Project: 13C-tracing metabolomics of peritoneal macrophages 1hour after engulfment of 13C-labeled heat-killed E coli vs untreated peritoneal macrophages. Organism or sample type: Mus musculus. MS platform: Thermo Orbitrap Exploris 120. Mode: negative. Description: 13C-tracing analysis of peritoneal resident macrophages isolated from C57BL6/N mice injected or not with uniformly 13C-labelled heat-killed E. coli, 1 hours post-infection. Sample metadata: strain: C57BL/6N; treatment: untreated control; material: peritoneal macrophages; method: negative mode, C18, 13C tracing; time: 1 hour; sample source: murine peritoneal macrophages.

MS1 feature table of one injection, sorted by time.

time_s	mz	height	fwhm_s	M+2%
131	65.275	2.7e5	1	-
131	403.325	2.1e5	12	-
131	466.310	1.8e5	1	-
131	298.047	1.4e5	1	-
131	347.262	4.4e5	4	-
131	389.283	3.8e5	9	-
131	840.576	3.8e5	19	-
131	505.339	2.9e5	2	-
131	688.581	1.6e5	3	-
131	384.175	1.2e5	2	-
131	461.312	2.4e5	2	-
131	219.088	1.5e5	5	-
131	475.382	1.3e5	6	-
131	255.088	1.2e5	3	-
132	611.037	8.1e5	1	-
132	367.223	8.1e5	15	-
132	421.299	5.7e5	9	-
132	353.270	3.8e5	2	-
132	308.198	2.6e5	11	-
132	359.280	1.7e5	4	-
132	830.627	1.6e5	2	-
132	145.051	2.6e5	5	-
132	868.607	2.3e5	14	-
132	271.119	1.8e5	8	-
132	387.239	1.5e5	1	-
132	597.021	1.5e5	1	-
132	471.296	1.3e5	3	-
132	180.034	1.2e5	4	-
132	241.217	4.5e5	19	-
132	866.591	3.6e5	12	-
132	500.278	2.7e5	2	-
132	579.412	2.6e5	2	-
132	779.590	2.5e5	4	-
132	619.480	2.0e5	2	-
132	173.118	1.7e5	2	-
132	433.336	1.6e5	5	-
132	345.192	1.5e5	3	-
132	339.291	1.2e5	2	-
132	645.532	5.3e5	2	-
132	313.181	4.7e5	2	-
132	599.501	4.0e5	7	-
132	253.142	3.7e5	2	-
132	847.626	2.5e5	5	-
132	537.310	2.3e5	1	-
132	473.403	2.2e5	3	-
132	427.190	2.2e5	5	-
132	439.256	2.0e5	10	-
132	143.108	1.6e5	3	-
132	586.532	1.5e5	4	-
133	352.207	9.1e5	17	-
133	596.526	9.0e5	8	-
133	520.394	7.2e5	12	-
133	594.376	4.6e5	14	-
133	368.219	4.4e5	9	-
133	536.406	3.0e5	4	-
133	557.333	2.0e5	2	-
133	582.510	2.0e5	9	-
133	535.413	6.7e5	15	-
133	427.182	4.7e5	15	-
133	389.288	4.0e5	8	-
133	509.261	3.8e5	15	-
133	653.358	3.3e5	7	-
133	547.422	3.1e5	9	-
133	345.283	2.8e5	10	-
133	393.313	2.8e5	16	-
133	381.195	2.8e5	12	-
133	466.310	2.3e5	17	-
133	137.892	2.3e5	11	-
133	223.028	2.1e5	2	-
133	539.326	2.1e5	14	-
133	215.165	1.9e5	2	-
133	499.328	1.9e5	10	-
133	545.264	1.4e5	2	-
133	307.201	4.8e5	6	-
133	389.335	4.6e5	8	-
133	339.236	3.7e5	12	-
133	253.217	3.2e5	15	-
133	389.264	2.1e5	3	-
133	199.134	1.6e5	4	-
133	762.528	1.6e5	2	-
133	467.276	1.5e5	3	-
133	329.197	1.4e5	2	-
133	363.274	1.3e5	2	-
133	371.171	1.2e5	2	-
133	459.260	1.1e5	3	-
134	419.152	6.0e5	21	-
134	451.291	3.2e5	5	-
134	378.294	3.0e5	2	-
134	337.239	2.0e5	4	-
134	589.469	1.7e5	4	-
134	168.989	1.5e5	3	-
134	202.076	1.1e5	2	-
134	383.280	8.7e5	2	-
134	611.402	7.0e5	9	-
134	239.165	3.6e5	3	-
134	612.386	2.9e5	22	-
134	357.265	2.0e5	10	-
134	287.223	1.9e5	3	-
134	359.171	1.7e5	3	-
134	379.244	1.5e5	2	-
134	129.056	7.1e5	28	-
134	314.242	3.0e5	3	-
134	483.333	1.7e5	5	-
134	485.349	1.6e5	4	-
134	407.282	1.6e5	2	-
134	617.482	8.6e5	10	-
134	447.172	2.9e5	18	-
134	579.358	2.5e5	11	-
134	457.317	2.0e5	9	-
134	355.249	1.7e5	8	-
134	97.579	1.6e5	33	-
134	654.360	1.6e5	2	-
135	702.597	8.8e5	10	-
135	392.318	7.1e5	17	-
135	283.228	5.3e5	4	-
135	612.404	3.5e5	9	-
135	429.214	3.3e5	13	-
135	339.254	3.3e5	4	-
135	687.579	2.7e5	13	-
135	763.511	1.3e5	2	-
135	871.691	3.8e5	32	-
135	588.467	3.4e5	1	-
135	365.203	3.0e5	9	-
135	427.306	2.9e5	6	-
135	470.286	1.9e5	8	-
135	435.261	1.8e5	15	-
135	568.495	1.8e5	4	-
135	473.368	1.3e5	2	-
135	377.290	8.7e5	19	-
135	135.895	5.7e5	10	-
135	399.275	4.4e5	2	-
135	845.611	3.7e5	9	-
135	281.249	3.2e5	9	-
135	421.148	3.0e5	4	-
135	611.329	2.2e5	6	-
135	301.166	2.1e5	4	-
135	369.265	2.0e5	8	-
135	173.082	1.8e5	11	-
135	91.305	1.5e5	11	-
135	371.244	1.4e5	2	-
135	97.328	8.0e5	33	-
135	221.155	6.4e5	2	-
135	837.548	6.2e5	9	-
135	377.299	5.3e5	16	-
135	132.900	2.8e5	7	-
135	789.527	2.2e5	7	-
135	519.348	1.8e5	4	-
135	84.009	1.8e5	2	-
135	373.187	1.8e5	6	-
135	87.617	1.3e5	4	-
135	211.098	1.3e5	2	-
136	426.188	8.6e5	12	-
136	418.344	3.5e5	11	-
136	613.033	2.9e5	2	-
136	791.543	2.4e5	9	-
136	677.449	1.9e5	23	-
136	289.129	1.9e5	5	-
136	600.504	1.9e5	5	-
136	253.181	1.9e5	4	-
136	461.349	1.8e5	3	-
136	197.155	8.8e5	2	-
136	838.561	6.6e5	8	-
136	387.293	4.6e5	9	-
136	774.526	4.0e5	2	-
136	551.363	2.3e5	10	-
136	303.145	1.7e5	2	-
136	766.517	1.6e5	3	-
136	784.514	1.4e5	4	-
136	134.047	1.2e5	2	-
136	429.333	3.6e5	4	-
136	397.296	2.9e5	3	-
136	842.981	2.4e5	4	-
136	439.306	1.9e5	3	-
136	409.296	1.9e5	6	-
136	345.244	1.8e5	1	-
136	777.564	1.6e5	5	-
137	408.269	3.6e5	26	-
137	527.451	3.2e5	2	-
137	788.524	2.9e5	6	-
137	363.185	2.3e5	9	-
137	484.277	1.8e5	2	-
137	315.181	1.8e5	3	-
137	752.557	1.7e5	2	-
137	355.286	5.6e5	2	-
137	561.438	1.9e5	24	-
137	371.280	6.2e5	2	-
137	413.291	4.0e5	3	-
137	79.957	1.2e5	2	-
137	444.245	7.6e5	13	-
137	811.532	4.4e5	12	-
137	596.348	2.9e5	7	-
137	325.239	2.3e5	1	-
137	441.323	2.3e5	8	-
137	538.387	1.9e5	8	-
137	451.325	1.8e5	2	-
137	173.118	1.6e5	6	-
138	813.548	5.4e5	8	-
138	790.539	4.6e5	6	-
138	572.482	4.1e5	8	-
138	603.449	3.8e5	2	-
